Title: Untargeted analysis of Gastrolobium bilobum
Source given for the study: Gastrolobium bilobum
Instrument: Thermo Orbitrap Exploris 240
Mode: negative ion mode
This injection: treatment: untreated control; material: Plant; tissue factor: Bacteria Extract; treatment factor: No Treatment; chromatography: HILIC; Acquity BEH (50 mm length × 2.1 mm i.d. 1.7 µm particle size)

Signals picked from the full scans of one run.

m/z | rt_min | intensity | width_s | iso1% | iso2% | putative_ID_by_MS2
100.934 | 0.92 | 4.0e6 | 1 | - | - |
134.895 | 0.92 | 7.6e5 | 6 | - | - |
91.004 | 0.92 | 3.2e7 | 2 | - | - |
146.966 | 0.92 | 1.5e6 | 9 | - | - |
171.947 | 0.92 | 2.0e5 | 6 | - | - |
188.950 | 0.92 | 2.0e5 | 6 | - | - |
102.932 | 0.92 | 1.5e5 | 25 | - | - |
89.024 | 0.93 | 5.0e5 | 3 | - | - | C3H5O3-
383.190 | 0.93 | 2.5e5 | 38 | 31 | - |
91.004 | 0.94 | 3.2e7 | 1 | - | - |
100.934 | 0.94 | 3.9e6 | 1 | - | - |
116.929 | 0.96 | 4.7e5 | 3 | - | - |
117.019 | 0.96 | 2.9e5 | 1 | - | - |
100.934 | 0.99 | 4.0e6 | 3 | - | - |
144.923 | 0.99 | 4.0e6 | 3 | - | - |
117.019 | 0.99 | 3.9e5 | 1 | - | - |
201.997 | 0.99 | 1.7e5 | 5 | - | - |
216.945 | 0.99 | 3.4e5 | 4 | - | - |
134.895 | 1.01 | 7.7e5 | 4 | - | - |
116.929 | 1.03 | 4.6e5 | 2 | - | - |
311.169 | 1.03 | 2.4e5 | 6 | 22 | - |
325.184 | 1.03 | 1.9e5 | 14 | - | - |
61.988 | 1.04 | 2.3e6 | 3 | - | - |
91.004 | 1.04 | 3.3e7 | 3 | - | - |
101.934 | 1.05 | 4.0e5 | 19 | - | - |
91.004 | 1.08 | 3.2e7 | 2 | - | - |
100.934 | 1.08 | 3.1e6 | 8 | - | - |
116.929 | 1.08 | 4.5e5 | 2 | - | - |
134.895 | 1.09 | 5.2e5 | 7 | - | - |
61.988 | 1.11 | 3.2e6 | 4 | - | - |
91.004 | 1.11 | 3.3e7 | 3 | - | - |
92.007 | 1.14 | 7.9e5 | 13 | - | - |
116.929 | 1.15 | 4.8e5 | 4 | - | - |
243.899 | 1.15 | 3.4e5 | 7 | - | - |
124.984 | 1.15 | 2.0e5 | 10 | - | - |
245.895 | 1.15 | 1.3e5 | 8 | - | - |
61.988 | 1.16 | 3.3e6 | 4 | - | - |
187.861 | 1.16 | 1.6e5 | 12 | - | - |
162.940 | 1.17 | 1.6e5 | 30 | - | - |
146.966 | 1.17 | 2.7e6 | 10 | - | - |
91.004 | 1.17 | 3.3e7 | 1 | - | - |
116.929 | 1.17 | 5.3e5 | 2 | - | - |
100.934 | 1.19 | 2.7e6 | 2 | - | - |
146.966 | 1.19 | 2.7e6 | 5 | - | - |
164.058 | 1.20 | 1.5e5 | 3 | - | - |
116.929 | 1.21 | 7.0e5 | 2 | - | - |
197.963 | 1.22 | 2.5e5 | 62 | - | - |
91.004 | 1.22 | 3.4e7 | 2 | - | - |
116.929 | 1.24 | 7.2e5 | 2 | - | - |
181.966 | 1.24 | 4.7e5 | 2 | - | - |
93.008 | 1.24 | 3.5e5 | 11 | - | - |
128.960 | 1.25 | 1.8e5 | 42 | - | - |
177.063 | 1.26 | 2.6e5 | 2 | - | - |
91.004 | 1.27 | 3.5e7 | 4 | - | - |
118.924 | 1.27 | 2.7e5 | 27 | - | - |
146.966 | 1.28 | 1.9e6 | 2 | - | - |
61.988 | 1.29 | 2.9e6 | 1 | - | - |
100.934 | 1.29 | 2.8e6 | 2 | - | - |
129.976 | 1.30 | 2.6e5 | 55 | - | - |
92.007 | 1.31 | 8.7e5 | 7 | - | - |
93.008 | 1.31 | 3.7e5 | 2 | - | - |
320.085 | 1.32 | 2.6e5 | 2 | - | - |
61.988 | 1.32 | 3.0e6 | 2 | - | - |
91.004 | 1.34 | 3.6e7 | 4 | - | - |
61.988 | 1.34 | 3.1e6 | 6 | - | - |
100.934 | 1.34 | 2.7e6 | 3 | - | - |
248.080 | 1.34 | 2.4e5 | 2 | - | - |
99.926 | 1.35 | 1.9e5 | 25 | - | - |
173.926 | 1.37 | 2.4e5 | 36 | - | - |
91.000 | 1.38 | 3.4e5 | 3 | - | - |
93.008 | 1.39 | 3.8e5 | 6 | - | - |
116.929 | 1.39 | 8.2e5 | 4 | - | - |
101.934 | 1.39 | 3.4e5 | 10 | - | - |
236.953 | 1.41 | 2.6e5 | 20 | - | - |
91.004 | 1.43 | 3.8e7 | 2 | 2 | 1 |
100.934 | 1.43 | 2.7e6 | 6 | - | - |
93.008 | 1.44 | 3.4e5 | 2 | - | - |
91.004 | 1.47 | 4.0e7 | 3 | - | - |
100.934 | 1.47 | 2.7e6 | 2 | - | - |
61.988 | 1.49 | 3.7e6 | 4 | - | - |
91.004 | 1.51 | 4.1e7 | 3 | 2 | - |
61.988 | 1.51 | 3.7e6 | 2 | - | - |
100.934 | 1.51 | 2.6e6 | 7 | - | - |
278.001 | 1.51 | 1.5e5 | 13 | - | - |
116.929 | 1.52 | 7.2e5 | 3 | - | - |
93.008 | 1.52 | 4.8e5 | 14 | - | - |
273.891 | 1.53 | 1.9e5 | 11 | - | - |
61.988 | 1.54 | 3.5e6 | 1 | - | - |
61.988 | 1.55 | 3.8e6 | 5 | - | - |
91.004 | 1.56 | 4.3e7 | 4 | - | - |
194.906 | 1.58 | 1.2e6 | 26 | - | - |
272.883 | 1.58 | 2.6e5 | 16 | - | - |
190.022 | 1.60 | 4.9e5 | 1 | - | - |
127.026 | 1.60 | 4.6e5 | 2 | - | - | C3H3N4O2-
195.906 | 1.60 | 2.1e5 | 21 | - | - |
241.019 | 1.60 | 1.7e5 | 1 | - | - |
168.836 | 1.60 | 4.9e5 | 9 | - | - |
171.947 | 1.60 | 1.6e5 | 8 | - | - |
213.880 | 1.61 | 1.2e6 | 1 | - | - |
134.895 | 1.61 | 7.6e5 | 2 | - | - |
187.942 | 1.61 | 7.3e5 | 9 | - | - |
187.861 | 1.61 | 4.2e5 | 2 | - | - |
229.937 | 1.61 | 3.2e5 | 8 | - | - |
94.925 | 1.61 | 1.9e5 | 2 | - | - |
291.857 | 1.61 | 1.4e5 | 10 | - | - |
233.930 | 1.61 | 1.4e5 | 10 | - | - |
91.004 | 1.61 | 4.2e7 | 1 | - | - |
231.932 | 1.61 | 5.6e6 | 9 | - | - |
255.822 | 1.61 | 4.3e6 | 1 | - | - |
257.819 | 1.61 | 3.7e6 | 1 | - | - |
160.842 | 1.61 | 2.4e6 | 2 | 4 | 108 |
169.834 | 1.61 | 1.6e6 | 2 | - | - |
259.816 | 1.61 | 1.5e6 | 1 | - | - |
167.837 | 1.61 | 1.4e6 | 2 | - | - |
197.808 | 1.61 | 9.9e5 | 1 | - | - |
171.831 | 1.61 | 9.1e5 | 2 | - | - |
164.836 | 1.61 | 8.8e5 | 2 | - | - |
195.811 | 1.61 | 7.9e5 | 1 | - | - |
199.805 | 1.61 | 5.6e5 | 1 | - | - |
315.833 | 1.61 | 5.3e5 | 1 | - | - |
215.877 | 1.61 | 5.0e5 | 1 | - | - |
317.830 | 1.61 | 4.9e5 | 1 | - | - |
153.869 | 1.61 | 4.3e5 | 1 | - | - |
333.800 | 1.61 | 4.3e5 | 1 | - | - |
297.823 | 1.61 | 4.2e5 | 1 | - | - |
335.797 | 1.61 | 3.9e5 | 1 | - | - |
136.892 | 1.61 | 3.3e5 | 2 | - | - |
299.820 | 1.61 | 3.1e5 | 1 | - | - |
299.866 | 1.61 | 3.1e5 | 1 | - | - |
219.845 | 1.61 | 3.0e5 | 1 | - | - |
261.893 | 1.61 | 2.9e5 | 1 | - | - |
221.903 | 1.61 | 2.7e5 | 2 | - | - |
256.822 | 1.61 | 2.6e5 | 1 | - | - |
265.851 | 1.61 | 2.6e5 | 1 | - | - |
155.866 | 1.61 | 2.6e5 | 1 | - | - |
297.869 | 1.61 | 2.6e5 | 1 | - | - |
92.928 | 1.61 | 2.6e5 | 2 | - | - |
253.827 | 1.61 | 2.5e5 | 1 | - | - |
258.819 | 1.61 | 2.5e5 | 1 | - | - |
189.858 | 1.61 | 2.4e5 | 2 | - | - |
263.889 | 1.61 | 2.4e5 | 1 | - | - |
214.880 | 1.61 | 2.2e5 | 1 | - | - |
177.903 | 1.61 | 2.1e5 | 3 | 23 | - |
221.842 | 1.61 | 2.1e5 | 1 | - | - |
173.829 | 1.61 | 1.9e5 | 2 | - | - |
357.880 | 1.61 | 1.9e5 | 1 | - | - |
267.848 | 1.61 | 1.7e5 | 1 | - | - |
261.813 | 1.61 | 1.6e5 | 1 | - | - |
337.793 | 1.61 | 1.6e5 | 1 | - | - |
232.854 | 1.61 | 1.5e5 | 1 | - | - |
158.847 | 1.61 | 1.5e5 | 1 | - | - |
170.833 | 1.62 | 7.5e5 | 9 | - | - |
232.932 | 1.62 | 6.4e5 | 9 | - | - |
172.830 | 1.62 | 4.6e5 | 9 | - | - |
174.829 | 1.62 | 2.1e5 | 9 | - | - |
119.947 | 1.62 | 2.2e5 | 54 | - | - |
91.004 | 1.63 | 4.4e7 | 2 | - | - |
128.960 | 1.64 | 4.1e5 | 2 | - | - |
129.976 | 1.64 | 1.9e5 | 5 | - | - |
264.934 | 1.64 | 1.3e5 | 3 | - | - |
146.966 | 1.65 | 9.6e5 | 9 | - | - |
100.934 | 1.65 | 1.4e6 | 4 | - | - |
169.834 | 1.66 | 5.9e5 | 2 | - | - |
167.837 | 1.66 | 4.9e5 | 4 | - | - |
171.831 | 1.66 | 2.9e5 | 4 | - | - |
168.836 | 1.67 | 4.4e5 | 4 | - | - |
237.949 | 1.67 | 1.8e5 | 8 | - | - |
235.954 | 1.68 | 6.1e5 | 8 | - | - |
116.929 | 1.68 | 5.8e5 | 3 | - | - |
132.868 | 1.68 | 3.9e5 | 6 | - | - |
213.880 | 1.68 | 3.5e5 | 4 | - | - |
313.931 | 1.68 | 1.7e5 | 7 | - | - |
187.861 | 1.68 | 2.2e5 | 5 | - | - |
91.004 | 1.69 | 4.3e7 | 2 | - | - |
170.871 | 1.69 | 2.3e5 | 15 | - | - |
132.868 | 1.69 | 4.9e5 | 1 | - | - |
286.912 | 1.69 | 4.8e5 | 7 | - | - |
209.934 | 1.69 | 2.3e5 | 6 | - | - |
212.927 | 1.69 | 1.6e5 | 6 | - | - |
210.931 | 1.70 | 1.0e6 | 7 | - | - |
100.934 | 1.70 | 8.8e5 | 3 | - | - |
170.833 | 1.70 | 7.1e5 | 4 | - | - |
172.830 | 1.70 | 3.4e5 | 5 | - | - |
174.829 | 1.70 | 1.7e5 | 4 | - | - |
257.819 | 1.70 | 1.7e5 | 4 | - | - |
231.932 | 1.70 | 9.5e6 | 3 | - | - |
61.988 | 1.70 | 4.3e6 | 5 | - | - |
378.203 | 1.70 | 3.5e6 | 1 | 19 | - | C19H28N3O5-
162.839 | 1.70 | 1.5e6 | 4 | 3 | 35 |
160.842 | 1.70 | 1.4e6 | 4 | - | - |
187.942 | 1.70 | 1.2e6 | 2 | - | - |
162.982 | 1.70 | 9.8e5 | 24 | 5 | - | C3HF5O2 [M-H]-
232.932 | 1.70 | 9.5e5 | 3 | 21 | - |
414.180 | 1.70 | 9.2e5 | 1 | - | - |
446.191 | 1.70 | 5.7e5 | 1 | - | - |
441.199 | 1.70 | 4.8e5 | 1 | - | - |
229.937 | 1.70 | 4.3e5 | 4 | - | - |
436.162 | 1.70 | 2.6e5 | 1 | - | - |
233.930 | 1.70 | 2.5e5 | 2 | - | - |
255.822 | 1.70 | 1.7e5 | 4 | - | - |
